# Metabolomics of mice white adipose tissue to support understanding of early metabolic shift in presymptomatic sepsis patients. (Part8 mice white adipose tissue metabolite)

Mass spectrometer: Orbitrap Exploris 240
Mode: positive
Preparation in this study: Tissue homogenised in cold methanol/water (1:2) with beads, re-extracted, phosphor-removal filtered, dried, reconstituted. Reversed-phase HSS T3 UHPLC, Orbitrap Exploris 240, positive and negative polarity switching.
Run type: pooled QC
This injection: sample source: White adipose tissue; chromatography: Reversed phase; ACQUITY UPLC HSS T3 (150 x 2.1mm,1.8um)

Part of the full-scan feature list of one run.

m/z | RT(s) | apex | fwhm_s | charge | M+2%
423.275 | 421 | 8.8e5 | 3 | 2 | -
227.212 | 421 | 5.4e5 | 3 | - | -
219.123 | 421 | 5.1e5 | 3 | - | -
390.740 | 421 | 3.9e5 | 2 | - | -
417.250 | 421 | 3.7e5 | 3 | - | -
903.927 | 421 | 2.8e5 | 3 | - | -
828.433 | 421 | 2.1e5 | 7 | - | -
773.386 | 421 | 1.7e5 | 3 | - | -
241.105 | 421 | 1.6e5 | 3 | - | -
829.099 | 421 | 1.4e5 | 5 | - | -
146.118 | 421 | 1.0e5 | 14 | - | -
778.765 | 422 | 4.1e5 | 3 | - | -
116.107 | 422 | 2.5e5 | 3 | - | -
737.368 | 422 | 1.5e5 | 4 | - | -
99.044 | 422 | 1.3e5 | 15 | - | -
97.065 | 422 | 1.3e5 | 15 | - | -
535.345 | 422 | 1.2e5 | 3 | - | -
116.071 | 422 | 1.1e5 | 19 | - | -
277.158 | 422 | 8.0e5 | 3 | - | -
376.225 | 422 | 3.9e5 | 6 | - | -
212.176 | 422 | 2.7e5 | 3 | - | -
779.100 | 422 | 2.7e5 | 3 | - | -
725.076 | 422 | 1.5e5 | 3 | 3 | -
120.102 | 422 | 9.2e4 | 13 | - | -
127.075 | 422 | 7.9e4 | 5 | - | -
203.121 | 423 | 6.7e5 | 4 | - | -
111.117 | 423 | 3.2e5 | 3 | - | -
213.110 | 423 | 3.0e5 | 3 | - | -
69.070 | 423 | 2.8e5 | 3 | - | -
141.091 | 423 | 2.3e5 | 11 | - | -
158.118 | 423 | 2.1e5 | 4 | - | -
225.110 | 423 | 1.6e5 | 3 | - | -
172.152 | 423 | 1.1e5 | 15 | - | -
181.084 | 423 | 1.1e5 | 4 | - | -
227.175 | 423 | 9.1e4 | 12 | - | -
467.302 | 424 | 8.7e5 | 3 | 2 | -
364.233 | 424 | 4.5e5 | 3 | - | -
378.239 | 424 | 4.0e5 | 3 | - | -
617.328 | 424 | 3.3e5 | 3 | 2 | -
709.121 | 424 | 2.8e5 | 3 | - | -
221.138 | 424 | 1.1e5 | 3 | - | -
344.228 | 424 | 9.9e4 | 13 | - | -
342.250 | 424 | 9.5e4 | 4 | - | -
325.222 | 424 | 5.1e5 | 5 | - | -
453.344 | 424 | 3.5e5 | 3 | - | -
165.091 | 424 | 1.9e5 | 13 | - | -
123.080 | 424 | 1.5e5 | 20 | - | -
347.204 | 424 | 1.3e5 | 3 | - | -
201.112 | 424 | 1.0e5 | 4 | - | -
489.315 | 425 | 8.4e5 | 3 | 2 | -
769.336 | 425 | 3.8e5 | 3 | - | -
769.061 | 425 | 2.6e5 | 4 | - | -
846.168 | 425 | 2.3e5 | 5 | - | -
846.268 | 425 | 2.3e5 | 3 | - | -
769.426 | 425 | 2.0e5 | 3 | 1 | -
143.107 | 425 | 1.6e5 | 11 | - | -
199.133 | 425 | 1.2e5 | 6 | - | -
856.120 | 425 | 1.1e5 | 3 | - | -
215.127 | 425 | 7.1e4 | 4 | - | -
540.304 | 426 | 5.4e5 | 3 | 2 | -
827.433 | 426 | 4.6e5 | 3 | 2 | -
605.363 | 426 | 3.9e5 | 3 | - | -
845.966 | 426 | 3.1e5 | 4 | 2 | -
281.184 | 426 | 2.6e5 | 3 | - | -
769.153 | 426 | 2.6e5 | 5 | - | -
769.243 | 426 | 2.4e5 | 4 | - | -
449.276 | 426 | 2.2e5 | 5 | - | -
605.112 | 426 | 2.1e5 | 3 | 2 | -
845.866 | 426 | 1.9e5 | 3 | - | -
770.517 | 426 | 1.8e5 | 3 | - | -
86.096 | 426 | 1.3e5 | 15 | - | -
806.815 | 426 | 1.0e5 | 3 | - | -
705.309 | 426 | 9.0e4 | 3 | - | -
511.328 | 426 | 7.0e5 | 3 | 2 | -
88.022 | 426 | 5.2e5 | 3 | - | -
245.138 | 426 | 4.6e5 | 3 | - | -
285.131 | 426 | 4.2e5 | 3 | - | -
819.964 | 426 | 2.6e5 | 3 | - | -
656.173 | 426 | 2.5e5 | 3 | - | -
820.215 | 426 | 2.1e5 | 3 | - | -
670.581 | 426 | 2.1e5 | 3 | - | -
837.723 | 426 | 2.0e5 | 3 | 2 | -
207.099 | 426 | 1.8e5 | 4 | - | -
706.308 | 426 | 1.6e5 | 3 | - | -
386.275 | 426 | 1.2e5 | 4 | - | -
121.101 | 426 | 8.6e4 | 5 | - | -
481.400 | 427 | 4.5e5 | 3 | - | -
846.066 | 427 | 2.2e5 | 4 | - | -
698.907 | 427 | 2.2e5 | 3 | - | -
343.137 | 427 | 2.0e5 | 3 | - | -
229.107 | 427 | 1.1e5 | 5 | - | -
102.128 | 427 | 8.6e4 | 6 | - | -
278.888 | 427 | 8.4e4 | 13 | - | -
228.232 | 427 | 7.7e4 | 3 | - | -
533.341 | 428 | 7.4e5 | 3 | 2 | -
280.238 | 428 | 5.2e5 | 3 | - | -
846.421 | 428 | 3.3e5 | 3 | - | -
184.133 | 428 | 2.6e5 | 3 | - | -
564.615 | 428 | 2.3e5 | 3 | - | -
306.155 | 428 | 2.1e5 | 3 | - | -
852.695 | 428 | 2.0e5 | 3 | - | -
846.368 | 428 | 1.8e5 | 4 | - | -
432.281 | 428 | 8.0e4 | 11 | - | -
89.964 | 428 | 7.7e4 | 13 | - | -
555.354 | 428 | 6.8e5 | 3 | 2 | -
229.143 | 428 | 5.9e5 | 4 | - | -
301.162 | 428 | 5.2e5 | 3 | - | -
335.134 | 428 | 4.9e5 | 3 | - | -
366.176 | 428 | 4.6e5 | 3 | - | -
373.090 | 428 | 4.1e5 | 3 | - | -
269.136 | 428 | 2.6e5 | 4 | - | -
277.141 | 428 | 2.3e5 | 3 | - | -
128.107 | 428 | 2.2e5 | 5 | - | -
757.388 | 428 | 1.4e5 | 3 | - | -
149.096 | 428 | 1.3e5 | 11 | - | -
246.170 | 428 | 1.1e5 | 3 | - | -
249.110 | 428 | 1.1e5 | 3 | - | -
111.080 | 428 | 8.4e4 | 13 | - | -
419.316 | 428 | 8.2e4 | 14 | - | -
298.877 | 428 | 7.3e4 | 13 | - | -
229.227 | 429 | 8.5e5 | 3 | - | -
819.264 | 429 | 5.0e5 | 3 | - | -
241.141 | 429 | 3.5e5 | 4 | - | -
756.877 | 429 | 2.7e5 | 3 | - | -
137.096 | 429 | 1.7e5 | 7 | - | -
240.158 | 429 | 1.0e5 | 3 | - | -
102.091 | 429 | 8.5e4 | 13 | - | -
380.252 | 429 | 8.2e4 | 5 | - | -
109.065 | 429 | 7.8e4 | 13 | - | -
577.367 | 430 | 6.8e5 | 3 | 2 | -
299.149 | 430 | 3.5e5 | 2 | - | -
839.867 | 430 | 3.4e5 | 3 | - | -
169.122 | 430 | 3.4e5 | 5 | - | -
165.076 | 430 | 2.4e5 | 3 | - | -
186.149 | 430 | 2.4e5 | 3 | - | -
819.466 | 430 | 2.3e5 | 3 | - | -
819.065 | 430 | 2.3e5 | 3 | - | -
168.138 | 430 | 2.2e5 | 4 | - | -
113.096 | 430 | 1.4e5 | 9 | - | -
187.132 | 430 | 1.3e5 | 4 | - | -
196.170 | 430 | 1.2e5 | 17 | - | -
119.085 | 430 | 1.0e5 | 13 | - | -
133.086 | 430 | 9.6e4 | 15 | - | -
599.380 | 430 | 4.8e5 | 3 | 2 | -
107.085 | 430 | 4.7e5 | 5 | - | -
223.130 | 430 | 4.6e5 | 5 | - | -
358.270 | 430 | 3.4e5 | 7 | - | -
378.239 | 430 | 2.5e5 | 3 | - | -
163.075 | 430 | 2.5e5 | 5 | - | -
149.023 | 430 | 2.1e5 | 4 | - | -
81.070 | 430 | 1.9e5 | 7 | - | -
211.133 | 430 | 1.8e5 | 19 | - | -
135.080 | 430 | 1.7e5 | 3 | - | -
116.986 | 430 | 1.4e5 | 19 | - | -
191.104 | 430 | 1.3e5 | 3 | - | -
159.982 | 430 | 8.7e4 | 13 | - | -
542.811 | 431 | 4.7e5 | 3 | - | -
671.867 | 431 | 1.8e5 | 3 | - | -
843.221 | 432 | 4.4e5 | 3 | - | -
842.969 | 432 | 4.4e5 | 3 | 2 | -
392.255 | 432 | 4.2e5 | 9 | - | -
621.393 | 432 | 4.0e5 | 3 | 2 | -
90.977 | 432 | 1.9e5 | 21 | - | -
308.900 | 432 | 1.3e5 | 15 | - | -
197.117 | 432 | 1.2e5 | 15 | - | -
99.080 | 432 | 1.2e5 | 6 | - | -
255.122 | 432 | 9.9e4 | 5 | - | -
127.075 | 432 | 8.3e4 | 5 | - | -
273.167 | 433 | 5.5e5 | 4 | - | -
117.091 | 433 | 3.2e5 | 5 | - | -
643.407 | 433 | 3.1e5 | 3 | - | -
756.227 | 433 | 3.1e5 | 3 | - | -
434.275 | 433 | 2.5e5 | 3 | - | -
337.125 | 433 | 2.3e5 | 3 | - | -
111.092 | 433 | 1.9e5 | 79 | - | -
175.133 | 433 | 1.3e5 | 4 | - | -
139.112 | 433 | 1.2e5 | 4 | - | -
382.837 | 433 | 1.1e5 | 15 | - | -
119.959 | 433 | 1.1e5 | 18 | - | -
233.175 | 433 | 1.0e5 | 3 | - | -
101.096 | 433 | 8.7e4 | 5 | - | -
193.143 | 433 | 8.2e4 | 4 | - | -
111.117 | 433 | 7.5e4 | 4 | - | -
297.204 | 433 | 7.3e4 | 5 | - | -
756.628 | 433 | 4.3e5 | 3 | - | -
756.429 | 433 | 4.3e5 | 3 | - | -
756.829 | 433 | 3.8e5 | 3 | - | -
315.168 | 433 | 3.1e5 | 3 | - | -
207.159 | 433 | 2.7e5 | 5 | - | -
665.419 | 433 | 2.6e5 | 3 | - | -
145.101 | 433 | 2.0e5 | 3 | - | -
215.128 | 433 | 1.5e5 | 5 | - | -
322.915 | 433 | 1.2e5 | 16 | - | -
180.102 | 433 | 9.7e4 | 4 | - | -
225.148 | 433 | 9.5e4 | 5 | - | -
128.071 | 433 | 9.1e4 | 4 | - | -
239.126 | 433 | 8.6e4 | 4 | - | -
257.211 | 433 | 7.3e4 | 4 | - | -
101.060 | 434 | 3.5e5 | 5 | - | -
235.154 | 434 | 1.7e5 | 4 | - | -
131.107 | 434 | 1.6e5 | 3 | - | -
205.988 | 434 | 8.5e4 | 14 | - | -
131.961 | 434 | 8.1e4 | 13 | - | -
253.142 | 434 | 7.9e4 | 13 | - | -
127.015 | 435 | 5.0e5 | 3 | - | -
121.050 | 435 | 3.7e5 | 3 | - | -
295.211 | 435 | 8.6e4 | 3 | - | -
163.112 | 435 | 7.7e4 | 4 | - | -
613.428 | 436 | 7.7e5 | 3 | - | -
189.037 | 436 | 5.5e5 | 3 | - | -
193.122 | 436 | 2.0e5 | 3 | - | -
88.021 | 437 | 8.2e5 | 3 | - | -
151.112 | 437 | 6.1e5 | 4 | - | -
133.101 | 437 | 4.8e5 | 3 | - | -
791.916 | 437 | 4.0e5 | 2 | - | -
202.144 | 437 | 4.0e5 | 3 | - | -
183.102 | 437 | 3.9e5 | 4 | - | -
223.130 | 437 | 3.5e5 | 3 | - | -
792.977 | 437 | 2.6e5 | 2 | - | -
227.022 | 437 | 7.3e5 | 3 | - | -
189.112 | 437 | 6.9e5 | 3 | - | -
203.128 | 437 | 6.1e5 | 3 | - | -
171.102 | 437 | 5.9e5 | 3 | - | -
123.117 | 437 | 3.3e5 | 13 | - | -
792.240 | 438 | 5.5e5 | 7 | - | -
179.107 | 438 | 7.2e5 | 5 | - | -
671.391 | 438 | 7.0e5 | 3 | - | -
671.641 | 438 | 5.7e5 | 3 | - | -
751.560 | 438 | 3.3e5 | 5 | - | -
770.407 | 438 | 2.3e5 | 3 | - | -
195.099 | 439 | 6.3e5 | 3 | - | -
109.101 | 439 | 4.4e5 | 9 | - | -
83.086 | 439 | 4.4e5 | 3 | - | -
185.115 | 439 | 4.2e5 | 5 | - | -
809.794 | 440 | 5.8e5 | 4 | - | -
173.117 | 440 | 4.2e5 | 5 | - | -
104.963 | 440 | 2.4e5 | 158 | - | -
314.850 | 440 | 2.1e5 | 25 | - | -
213.149 | 440 | 2.9e5 | 6 | - | -
186.149 | 442 | 5.4e5 | 5 | - | -
85.065 | 443 | 4.1e5 | 3 | - | -
747.183 | 444 | 6.9e5 | 5 | - | -
201.148 | 444 | 5.5e5 | 3 | - | -
165.127 | 444 | 5.3e5 | 3 | - | -
113.096 | 444 | 4.9e5 | 3 | - | -
199.180 | 444 | 2.9e5 | 9 | - | -
227.022 | 444 | 5.6e5 | 5 | - | -
238.099 | 444 | 2.5e5 | 46 | - | -
187.133 | 445 | 3.5e5 | 3 | - | -
824.844 | 445 | 3.4e5 | 3 | - | -
796.606 | 445 | 2.8e5 | 3 | - | -
683.138 | 446 | 8.7e5 | 3 | - | -
767.027 | 446 | 7.3e5 | 3 | - | -
682.888 | 446 | 5.8e5 | 3 | 2 | -
842.250 | 446 | 4.4e5 | 4 | - | -
796.490 | 446 | 8.5e5 | 3 | - | -
842.448 | 446 | 3.6e5 | 3 | - | -
123.080 | 446 | 2.1e5 | 5 | - | -
814.439 | 447 | 6.0e5 | 4 | 2 | -
815.192 | 447 | 5.5e5 | 3 | - | -
219.047 | 448 | 6.0e5 | 3 | - | -
255.157 | 449 | 4.2e5 | 3 | - | -
211.133 | 449 | 2.6e5 | 18 | - | -
963.542 | 450 | 7.1e5 | 3 | - | -
163.112 | 450 | 4.9e5 | 3 | - | -
167.107 | 450 | 4.8e5 | 5 | - | -
937.837 | 450 | 4.3e5 | 4 | - | -
775.433 | 450 | 3.7e5 | 3 | - | -
793.928 | 451 | 2.4e5 | 4 | - | -
293.196 | 452 | 5.1e5 | 4 | - | -
241.142 | 452 | 2.4e5 | 5 | - | -
88.021 | 452 | 4.1e5 | 3 | - | -
910.329 | 452 | 3.1e5 | 4 | - | -
249.112 | 454 | 3.7e5 | 3 | - | -
197.151 | 454 | 8.2e5 | 3 | - | -
141.000 | 454 | 6.6e5 | 3 | - | -
109.065 | 454 | 6.1e5 | 3 | - | -
315.134 | 454 | 4.6e5 | 3 | - | -
151.112 | 454 | 3.0e5 | 17 | - | -
209.117 | 454 | 2.8e5 | 3 | - | -
640.391 | 455 | 4.8e5 | 3 | - | -
239.059 | 455 | 3.5e5 | 9 | - | -
215.164 | 455 | 2.7e5 | 6 | - | -
179.143 | 456 | 3.5e5 | 7 | - | -
772.468 | 456 | 3.1e5 | 3 | - | -
171.102 | 456 | 1.7e5 | 3 | - | -
216.196 | 457 | 8.2e5 | 3 | - | -
99.044 | 457 | 7.7e5 | 3 | - | -
225.110 | 457 | 5.5e5 | 3 | - | -
238.178 | 457 | 4.9e5 | 2 | - | -
217.143 | 457 | 4.0e5 | 4 | - | -
483.304 | 458 | 8.3e5 | 3 | - | -
461.291 | 458 | 7.1e5 | 3 | - | -
505.317 | 458 | 8.4e5 | 3 | 2 | -
527.330 | 459 | 8.2e5 | 3 | - | -
549.343 | 459 | 6.4e5 | 3 | - | -
169.122 | 459 | 3.9e5 | 13 | - | -
571.858 | 459 | 3.3e5 | 3 | - | -
229.143 | 459 | 2.2e5 | 3 | - | -
186.149 | 460 | 7.0e5 | 4 | - | -
241.141 | 460 | 6.8e5 | 3 | - | -
187.133 | 460 | 5.3e5 | 3 | - | -
137.096 | 460 | 3.8e5 | 3 | - | -
687.208 | 460 | 3.5e5 | 3 | - | -
209.115 | 460 | 2.9e5 | 4 | - | -
315.134 | 460 | 7.6e5 | 3 | - | -
144.138 | 460 | 7.2e5 | 3 | - | -
337.116 | 460 | 5.7e5 | 3 | - | -
284.295 | 460 | 5.1e5 | 33 | - | -
201.149 | 460 | 3.6e5 | 8 | - | -
314.850 | 460 | 3.4e5 | 81 | - | -
173.117 | 460 | 2.6e5 | 3 | - | -
271.190 | 460 | 2.6e5 | 7 | - | -
311.183 | 460 | 2.2e5 | 6 | - | -
367.269 | 461 | 8.2e5 | 4 | - | -
261.110 | 461 | 4.0e5 | 3 | - | -
256.191 | 461 | 2.4e5 | 5 | - | -
177.127 | 461 | 2.4e5 | 14 | - | -
239.164 | 461 | 2.1e5 | 9 | - | -
251.200 | 461 | 1.7e5 | 4 | - | -
239.128 | 462 | 3.7e5 | 3 | - | -
153.127 | 462 | 2.6e5 | 4 | - | -
123.117 | 462 | 2.6e5 | 26 | - | -
436.254 | 462 | 2.4e5 | 3 | - | -
185.154 | 462 | 1.7e5 | 3 | - | -
167.091 | 462 | 1.7e5 | 7 | - | -
283.263 | 462 | 1.5e5 | 7 | - | -
257.115 | 463 | 8.5e5 | 3 | - | -
273.110 | 463 | 5.8e5 | 3 | - | -
235.169 | 463 | 3.1e5 | 10 | - | -
281.173 | 463 | 3.1e5 | 6 | - | -
313.077 | 464 | 4.9e5 | 3 | - | -
200.165 | 464 | 4.7e5 | 3 | - | -
249.185 | 464 | 2.8e5 | 3 | - | -
183.138 | 464 | 2.7e5 | 7 | - | -
297.046 | 464 | 7.0e5 | 3 | - | -
192.138 | 464 | 5.7e5 | 3 | - | -
287.149 | 465 | 6.4e5 | 3 | - | -
199.180 | 465 | 4.1e5 | 4 | - | -
133.101 | 465 | 3.3e5 | 3 | - | -
227.212 | 466 | 8.5e5 | 3 | - | -
242.211 | 466 | 8.0e5 | 3 | - | -
236.136 | 466 | 4.3e5 | 9 | - | -
246.222 | 466 | 4.1e5 | 4 | - | -
151.148 | 466 | 3.3e5 | 4 | - | -
121.101 | 466 | 2.6e5 | 6 | - | -
139.112 | 466 | 2.1e5 | 11 | - | -
115.075 | 466 | 2.0e5 | 11 | - | -
95.085 | 466 | 5.8e5 | 6 | - | -
127.112 | 466 | 4.3e5 | 3 | - | -
203.086 | 466 | 4.0e5 | 12 | - | -
851.850 | 466 | 2.6e5 | 5 | - | -
241.178 | 467 | 6.3e5 | 5 | - | -
255.158 | 467 | 5.4e5 | 7 | - | -
279.093 | 467 | 3.0e5 | 3 | - | -
123.080 | 467 | 2.9e5 | 9 | - | -
255.195 | 467 | 2.8e5 | 5 | - | -
798.640 | 467 | 2.3e5 | 8 | - | -
195.138 | 468 | 4.6e5 | 7 | - | -
617.356 | 468 | 3.8e5 | 3 | - | -
289.141 | 468 | 8.1e5 | 7 | - | -
859.686 | 468 | 3.8e5 | 4 | - | -
798.353 | 468 | 3.5e5 | 5 | - | -
217.143 | 468 | 3.2e5 | 3 | - | -
859.917 | 468 | 3.0e5 | 5 | - | -
859.763 | 468 | 2.2e5 | 5 | - | -
211.133 | 468 | 2.1e5 | 9 | - | -
219.138 | 469 | 7.9e5 | 4 | - | -
346.222 | 469 | 7.7e5 | 3 | - | -
175.112 | 469 | 5.7e5 | 3 | - | -
191.164 | 469 | 5.7e5 | 5 | - | -
259.130 | 469 | 4.7e5 | 3 | - | -
821.513 | 469 | 3.4e5 | 4 | - | -
207.032 | 469 | 8.7e5 | 3 | - | -
265.053 | 469 | 6.9e5 | 3 | - | -
239.059 | 469 | 5.2e5 | 3 | - | -
279.030 | 469 | 4.5e5 | 3 | - | -
215.164 | 469 | 4.3e5 | 9 | - | -
241.038 | 469 | 3.7e5 | 2 | - | -
183.138 | 469 | 3.1e5 | 7 | - | -
240.196 | 470 | 5.8e5 | 3 | - | -
241.141 | 470 | 4.1e5 | 3 | - | -
201.148 | 470 | 2.9e5 | 3 | - | -
170.154 | 471 | 8.2e5 | 3 | - | -
237.157 | 471 | 7.0e5 | 3 | - | -
308.170 | 471 | 6.5e5 | 4 | - | -
237.147 | 471 | 3.8e5 | 9 | - | -
100.076 | 471 | 2.9e5 | 8 | - | -
442.338 | 471 | 2.0e5 | 3 | - | -
317.243 | 471 | 7.2e5 | 3 | - | -
81.070 | 471 | 5.2e5 | 4 | - | -
90.977 | 471 | 3.5e5 | 86 | - | -
102.091 | 471 | 3.3e5 | 5 | - | -
137.133 | 471 | 3.2e5 | 3 | - | -
281.174 | 471 | 2.1e5 | 16 | - | -
151.112 | 471 | 1.6e5 | 10 | - | -
153.127 | 472 | 2.3e5 | 7 | - | -
212.164 | 472 | 1.8e5 | 6 | - | -
135.117 | 472 | 1.1e5 | 11 | - | -
348.990 | 473 | 6.7e5 | 3 | - | -
